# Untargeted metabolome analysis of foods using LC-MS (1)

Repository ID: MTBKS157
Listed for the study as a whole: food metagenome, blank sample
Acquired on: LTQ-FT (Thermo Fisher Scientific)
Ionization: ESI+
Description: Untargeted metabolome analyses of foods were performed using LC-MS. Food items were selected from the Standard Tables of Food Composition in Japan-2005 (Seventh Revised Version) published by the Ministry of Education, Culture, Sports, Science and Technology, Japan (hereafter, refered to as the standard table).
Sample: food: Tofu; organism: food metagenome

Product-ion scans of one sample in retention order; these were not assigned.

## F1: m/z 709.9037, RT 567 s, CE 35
442.078: 41
543.997: 41
560.038: 23
564.686: 38
595.045: 15
596.888: 11
598.134: 33
598.873: 21
608.050: 17
640.077: 25
640.887: 14
643.046: 22
654.452: 41
665.322: 98
666.164: 100
682.904: 38
683.856: 27
689.091: 52

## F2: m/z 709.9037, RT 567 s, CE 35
594.000: 67
594.984: 100
596.366: 60
635.678: 60
662.969: 29
663.952: 29

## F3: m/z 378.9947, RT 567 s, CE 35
214.783: 15
262.967: 4
289.107: 18
304.816: 100
306.024: 55
308.762: 10
323.084: 4
330.265: 4
333.154: 8
335.042: 39
336.032: 24
338.036: 20
342.053: 6
350.725: 12
352.101: 45
357.681: 32
361.092: 54
365.971: 7

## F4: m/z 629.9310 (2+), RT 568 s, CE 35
413.121: 37
498.956: 18
516.889: 100
527.020: 33
548.138: 21
576.590: 5
584.932: 63
595.090: 9
602.451: 12
615.761: 9
644.790: 28
650.608: 23

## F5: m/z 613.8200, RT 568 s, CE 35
540.017: 2
566.902: 94
567.916: 100
584.247: 33
585.026: 10
585.630: 12

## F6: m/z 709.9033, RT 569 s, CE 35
462.310: 63
482.112: 15
549.012: 24
552.948: 16
568.100: 54
593.930: 46
596.005: 100
617.133: 35
622.029: 38
636.011: 56
636.905: 57
640.962: 27
662.788: 24
664.118: 79
681.970: 100
691.179: 23
701.143: 20
707.638: 40

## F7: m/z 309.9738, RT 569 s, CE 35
183.007: 3
224.099: 4
251.128: 6
254.256: 7
263.131: 10
264.150: 4
266.064: 27
267.079: 24
268.956: 100
282.143: 5
282.892: 11
286.700: 26
296.217: 9
298.021: 4
299.010: 5
299.880: 7
300.975: 5
304.278: 5

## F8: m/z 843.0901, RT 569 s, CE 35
412.936: 14
430.818: 13
640.837: 11
642.857: 24
729.222: 35
770.519: 11
795.329: 45
796.708: 100
800.356: 16
803.547: 13
810.261: 18
824.416: 20
825.082: 28

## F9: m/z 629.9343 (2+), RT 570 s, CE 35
403.016: 6
413.177: 26
478.448: 8
514.883: 16
517.006: 100
526.898: 11
557.167: 12
566.978: 10
574.553: 8
584.918: 40
587.077: 12
587.891: 22
602.741: 77
604.077: 7
606.455: 20
613.483: 9
619.023: 19
641.633: 6

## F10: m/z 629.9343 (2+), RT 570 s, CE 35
366.248: 21
500.196: 11
517.254: 100
518.142: 26
526.896: 40
527.926: 14
569.978: 17
576.126: 11
584.736: 60
588.693: 14
595.251: 12
602.539: 39
603.441: 38
608.391: 32
624.171: 11
640.255: 17
779.963: 21
781.811: 23

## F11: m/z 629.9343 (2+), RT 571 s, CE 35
355.149: 11
427.461: 8
516.110: 49
516.973: 88
566.863: 19
573.866: 15
584.006: 100
584.871: 29
602.858: 38
604.448: 10
606.398: 10
611.989: 37
613.051: 8
618.117: 14
640.827: 11
642.793: 10
645.187: 9
778.550: 14

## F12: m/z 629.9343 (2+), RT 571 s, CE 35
309.576: 19
516.862: 26
517.813: 30
518.910: 42
526.046: 55
527.984: 89
543.106: 30
558.020: 24
574.950: 36
576.454: 35
585.781: 56
594.692: 42
602.700: 55
603.859: 100
605.084: 67
621.491: 33
622.982: 20
638.516: 38

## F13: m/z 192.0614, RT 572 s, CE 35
109.935: 5
145.910: 6
156.106: 50
164.097: 24
168.924: 9
182.996: 100

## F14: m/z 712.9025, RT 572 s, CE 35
373.895: 14
542.558: 23
565.532: 15
584.886: 51
597.963: 34
599.000: 100
615.309: 37
639.166: 60
639.955: 26
641.089: 17
654.735: 15
665.781: 14
666.897: 43
680.456: 25
682.788: 61
684.593: 48
689.436: 52
697.150: 21

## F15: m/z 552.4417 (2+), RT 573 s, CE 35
268.976: 6
341.136: 16
437.083: 14
438.279: 72
439.189: 100
455.878: 7
477.894: 15
479.026: 57
495.132: 14
506.706: 6
511.287: 60
523.980: 8
524.908: 5
528.284: 7
531.691: 8
570.962: 5
639.069: 23
665.850: 6

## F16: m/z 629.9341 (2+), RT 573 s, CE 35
163.366: 39
309.576: 15
386.950: 16
515.837: 100
517.076: 52
526.048: 52
530.886: 45
535.229: 18
583.761: 84
584.956: 56
600.999: 54
603.009: 14
610.457: 20
611.751: 24
616.076: 24
639.900: 15
728.630: 35
820.865: 45

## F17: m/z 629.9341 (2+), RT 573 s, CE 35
264.780: 15
349.531: 7
428.754: 18
489.659: 16
499.915: 12
514.997: 41
516.922: 33
525.034: 5
574.404: 9
585.020: 99
601.688: 22
602.806: 29
603.715: 21
612.633: 100
621.891: 23
642.891: 19
832.209: 24

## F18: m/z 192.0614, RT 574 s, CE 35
72.180: 4
113.136: 11
150.921: 10
156.081: 100
169.272: 28
171.557: 21

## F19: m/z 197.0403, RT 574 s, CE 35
151.136: 100
151.860: 66
153.106: 65
155.936: 49
162.104: 12
167.028: 56
168.949: 73
170.193: 31
171.130: 15
179.147: 69
191.904: 42

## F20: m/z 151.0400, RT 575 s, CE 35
109.852: 100
127.783: 9
130.300: 4

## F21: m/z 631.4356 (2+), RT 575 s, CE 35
334.466: 6
516.965: 100
518.008: 17
524.846: 6
525.638: 16
526.779: 31
527.812: 64
536.140: 8
565.255: 29
584.913: 94
588.009: 16
602.166: 6
603.209: 27
604.160: 56
613.108: 7
617.099: 15
621.075: 7
838.206: 28

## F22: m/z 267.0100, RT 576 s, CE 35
225.853: 100
243.666: 14

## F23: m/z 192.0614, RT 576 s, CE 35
156.191: 100

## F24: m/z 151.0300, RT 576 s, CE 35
109.854: 100
127.864: 10
130.433: 4

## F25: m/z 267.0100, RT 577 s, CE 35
225.845: 100
243.712: 16

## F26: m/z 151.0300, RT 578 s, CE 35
109.844: 100
127.849: 9
130.423: 4

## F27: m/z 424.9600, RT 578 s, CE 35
309.062: 2
310.908: 14
383.841: 100
401.119: 19
401.921: 3
404.106: 2

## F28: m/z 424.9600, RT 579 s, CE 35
309.074: 3
310.350: 14
311.032: 19
311.996: 2
328.966: 3
381.126: 2
382.972: 7
383.997: 100
400.830: 4
401.687: 13

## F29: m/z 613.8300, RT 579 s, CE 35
539.989: 3
566.903: 88
567.914: 100
583.457: 5
584.374: 21
585.422: 28

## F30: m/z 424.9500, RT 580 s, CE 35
308.946: 5
310.093: 10
311.043: 35
311.924: 7
328.364: 4
328.972: 7
346.995: 2
351.101: 4
381.284: 2
383.766: 100
397.465: 2
401.416: 18

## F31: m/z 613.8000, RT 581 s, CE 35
566.905: 100
567.954: 77
583.494: 3
584.351: 28
585.419: 19

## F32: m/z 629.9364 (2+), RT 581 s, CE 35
284.938: 33
502.373: 85
516.720: 50
517.901: 41
519.051: 62
573.011: 71
585.874: 81
602.999: 77
604.126: 75
604.872: 48
614.768: 86
616.763: 100
622.734: 94
641.822: 41

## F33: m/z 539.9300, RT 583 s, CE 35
425.033: 6
425.962: 5
427.079: 2
492.346: 3
493.039: 37
494.003: 100
494.997: 7
510.894: 13
511.908: 32
512.914: 3

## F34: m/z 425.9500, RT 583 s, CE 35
311.151: 4
312.047: 3
312.960: 4
384.367: 9
385.018: 100

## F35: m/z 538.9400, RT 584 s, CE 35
424.987: 11
491.990: 12
493.073: 100
494.092: 6
509.935: 4
510.877: 37
511.999: 2

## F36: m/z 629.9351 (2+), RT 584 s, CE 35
403.132: 20
412.050: 44
413.148: 25
515.077: 77
515.973: 67
516.856: 48
524.825: 16
525.994: 33
583.860: 100
584.677: 51
611.885: 59
614.498: 15
642.945: 27
713.270: 21
753.160: 15
800.712: 26
1201.847: 19
1214.609: 21

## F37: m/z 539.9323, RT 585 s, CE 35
424.980: 4
426.103: 7
427.135: 2
492.923: 23
493.999: 100
495.055: 24
498.964: 6
510.760: 7
511.925: 36
512.890: 4

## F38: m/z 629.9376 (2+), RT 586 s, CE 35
187.309: 23
308.439: 16
515.901: 32
516.934: 100
517.966: 32
526.003: 40
527.753: 22
530.135: 14
584.810: 48
602.355: 29
603.978: 64
612.827: 73
614.081: 19
614.831: 14
621.920: 21
682.579: 13
805.064: 36
1223.144: 23

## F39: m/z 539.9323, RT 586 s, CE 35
426.458: 11
427.091: 27
444.116: 3
494.000: 25
495.051: 100
495.997: 7
511.860: 8
512.854: 31
513.889: 2

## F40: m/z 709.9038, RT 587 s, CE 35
310.317: 13
420.950: 26
543.394: 26
565.885: 67
596.146: 11
596.892: 48
598.092: 59
598.822: 26
611.643: 42
638.124: 14
638.784: 54
639.860: 100
642.853: 11
666.853: 12
684.153: 17
688.966: 35
696.158: 37
702.344: 23

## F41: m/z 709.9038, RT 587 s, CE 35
327.243: 16
564.833: 16
582.904: 25
595.305: 16
596.136: 14
597.228: 54
605.158: 26
613.374: 12
614.815: 41
636.899: 17
639.137: 19
664.094: 49
665.400: 100
692.178: 22

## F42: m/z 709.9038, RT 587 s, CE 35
567.267: 20
580.272: 34
585.452: 12
599.093: 73
607.928: 13
610.790: 9
638.932: 30
640.395: 31
640.998: 24
641.904: 51
666.511: 100
667.114: 10
678.773: 11
684.585: 11
685.497: 16
689.255: 22
689.862: 24
694.609: 19

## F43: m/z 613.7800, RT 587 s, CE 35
566.888: 100
567.971: 69
583.332: 3
584.347: 28
585.454: 12

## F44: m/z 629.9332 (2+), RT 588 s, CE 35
348.887: 9
411.219: 18
430.565: 18
515.855: 20
516.903: 34
518.604: 56
519.373: 14
526.146: 10
527.026: 36
537.030: 13
577.000: 13
585.802: 58
602.928: 35
603.640: 15
604.822: 100
610.851: 12
612.833: 8
622.390: 14

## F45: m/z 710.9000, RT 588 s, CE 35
495.400: 31
594.129: 32
596.231: 40
596.932: 49
618.973: 24
664.701: 99
683.171: 100
700.863: 30

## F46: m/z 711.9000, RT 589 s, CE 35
345.781: 22
449.886: 17
483.805: 23
497.965: 22
564.881: 17
595.120: 22
597.037: 14
597.955: 45
607.019: 39
638.995: 23
640.047: 33
665.058: 39
666.127: 100
683.004: 34
684.016: 58
684.670: 17
687.977: 28
702.091: 27

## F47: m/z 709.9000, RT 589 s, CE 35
481.145: 39
566.086: 10
595.206: 61
596.033: 59
596.755: 11
614.136: 100
636.261: 22
663.154: 14
663.999: 10
672.035: 10
681.815: 38
683.076: 17

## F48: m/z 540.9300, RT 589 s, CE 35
401.386: 2
426.926: 38
442.982: 4
493.978: 30
495.018: 100
496.060: 10
512.034: 18
512.857: 43
513.933: 2
529.947: 3

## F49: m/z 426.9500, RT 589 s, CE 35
199.060: 3
311.072: 10
312.220: 12
313.057: 50
330.695: 18
384.922: 16
385.877: 100
402.715: 6
403.719: 12
408.948: 12

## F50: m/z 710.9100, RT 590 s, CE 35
472.332: 11
564.951: 5
582.782: 45
585.742: 36
595.205: 22
596.055: 84
596.936: 100
605.040: 13
614.045: 31
639.921: 8
641.050: 11
664.080: 28
664.897: 89
682.910: 78
683.794: 10
686.653: 19
688.051: 12

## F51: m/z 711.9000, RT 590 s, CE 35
187.847: 37
524.836: 22
536.860: 17
566.141: 72
585.566: 92
596.222: 57
597.900: 12
598.975: 9
605.071: 17
606.220: 9
610.576: 29
638.015: 18
638.987: 44
640.878: 71
665.990: 100
682.732: 30

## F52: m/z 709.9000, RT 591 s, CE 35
527.067: 33
562.218: 19
582.630: 11
595.010: 77
596.085: 84
596.699: 11
619.586: 75
626.118: 10
635.982: 29
654.195: 39
664.045: 100
683.273: 40
691.258: 15
692.874: 12
700.951: 52

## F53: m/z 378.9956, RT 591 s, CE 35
182.953: 9
184.041: 12
185.094: 24
215.904: 11
224.964: 6
264.703: 21
301.913: 6
305.040: 100
306.121: 27
323.042: 24
324.213: 10
333.136: 7
334.909: 66
341.048: 9
351.016: 57
351.945: 8
352.977: 6
354.803: 7

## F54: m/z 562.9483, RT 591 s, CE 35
413.217: 27
449.198: 31
450.154: 7
489.094: 67
491.139: 90
492.094: 49
508.100: 17
508.887: 41
516.667: 100
519.093: 13
528.738: 11
535.125: 80
536.229: 48
544.105: 19
544.949: 82
553.807: 5
558.985: 23

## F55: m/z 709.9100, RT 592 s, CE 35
496.087: 13
525.190: 6
568.843: 14
594.005: 30
595.141: 96
613.802: 26
636.206: 19
641.065: 10
641.938: 26
646.044: 24
655.232: 25
663.055: 100
664.178: 47
681.035: 25
681.927: 32
683.068: 31

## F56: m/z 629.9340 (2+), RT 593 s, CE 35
323.789: 9
515.026: 21
518.223: 58
537.194: 15
544.771: 56
550.207: 16
572.183: 8
583.866: 33
602.919: 48
604.110: 43
604.938: 53
608.219: 100
622.639: 30
737.561: 20
767.997: 28
847.810: 11

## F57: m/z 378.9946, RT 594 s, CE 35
202.929: 5
209.144: 6
264.145: 4
288.767: 5
294.174: 4
304.068: 4
304.986: 100
306.089: 37
319.292: 4
322.956: 26
324.006: 8
333.199: 11
334.769: 44
335.823: 9
338.117: 11
349.984: 7
352.146: 20
370.225: 10

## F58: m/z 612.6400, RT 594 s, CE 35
537.976: 3
565.840: 82
566.995: 100
582.368: 2
583.355: 24
584.441: 22

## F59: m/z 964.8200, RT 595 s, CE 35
754.842: 100
830.748: 78
841.908: 92
869.010: 82

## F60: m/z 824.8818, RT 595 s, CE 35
441.318: 74
579.170: 47
606.888: 38
708.876: 66
710.646: 33
727.164: 100
727.918: 77
729.173: 66
751.084: 47
776.835: 17
778.728: 83

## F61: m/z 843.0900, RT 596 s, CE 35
310.914: 12
388.254: 31
412.970: 40
608.330: 11
613.960: 17
640.029: 27
640.927: 20
641.939: 10
643.037: 20
727.147: 15
728.898: 21
730.095: 12
792.588: 14
796.629: 100
799.950: 16
814.165: 15
819.398: 66
824.952: 10

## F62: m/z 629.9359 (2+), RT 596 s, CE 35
411.082: 4
503.232: 14
515.887: 8
516.854: 75
517.725: 17
527.203: 5
557.147: 20
563.307: 9
577.190: 6
584.785: 100
585.436: 3
601.942: 9
602.889: 26
603.983: 21
612.153: 11
621.214: 12

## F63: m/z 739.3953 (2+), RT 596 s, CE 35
610.008: 62
626.034: 100
640.150: 8
641.291: 22
642.518: 10
716.074: 17
719.100: 7
719.806: 21
837.043: 28
969.318: 12

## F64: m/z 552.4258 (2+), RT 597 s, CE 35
166.111: 16
437.865: 100
439.057: 62
454.928: 12
455.715: 15
456.943: 30
477.955: 34
479.016: 95
496.968: 33
502.440: 20
507.015: 86
511.080: 49
511.729: 19
519.622: 17
524.090: 45
525.158: 35
534.044: 13
571.216: 13

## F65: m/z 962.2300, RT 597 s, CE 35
847.845: 100
869.851: 90
933.933: 71

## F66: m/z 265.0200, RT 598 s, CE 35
223.865: 100
241.726: 16

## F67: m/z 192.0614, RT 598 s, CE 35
135.087: 29
144.909: 47
156.894: 100
169.124: 37

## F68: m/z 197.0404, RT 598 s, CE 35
153.947: 21
155.946: 100
189.104: 25

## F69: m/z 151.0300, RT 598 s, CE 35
109.827: 100
127.844: 10
130.400: 5

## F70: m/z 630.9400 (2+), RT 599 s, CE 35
396.145: 8
472.483: 13
498.196: 17
515.156: 9
517.165: 84
535.977: 7
574.963: 11
584.945: 100
588.747: 12
603.942: 62
610.868: 13
616.547: 5
623.271: 16
641.979: 8
646.862: 15
650.462: 5

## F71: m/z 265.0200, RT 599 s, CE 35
223.879: 100
241.256: 2
241.897: 13

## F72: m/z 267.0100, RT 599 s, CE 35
225.858: 100
243.770: 15

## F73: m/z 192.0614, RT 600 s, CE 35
164.052: 36
169.071: 100
171.799: 68
183.147: 73

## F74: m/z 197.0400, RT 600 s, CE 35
140.972: 13
151.180: 19
152.998: 24
155.960: 100
168.942: 15
170.072: 35
176.148: 88
177.161: 16
187.003: 10
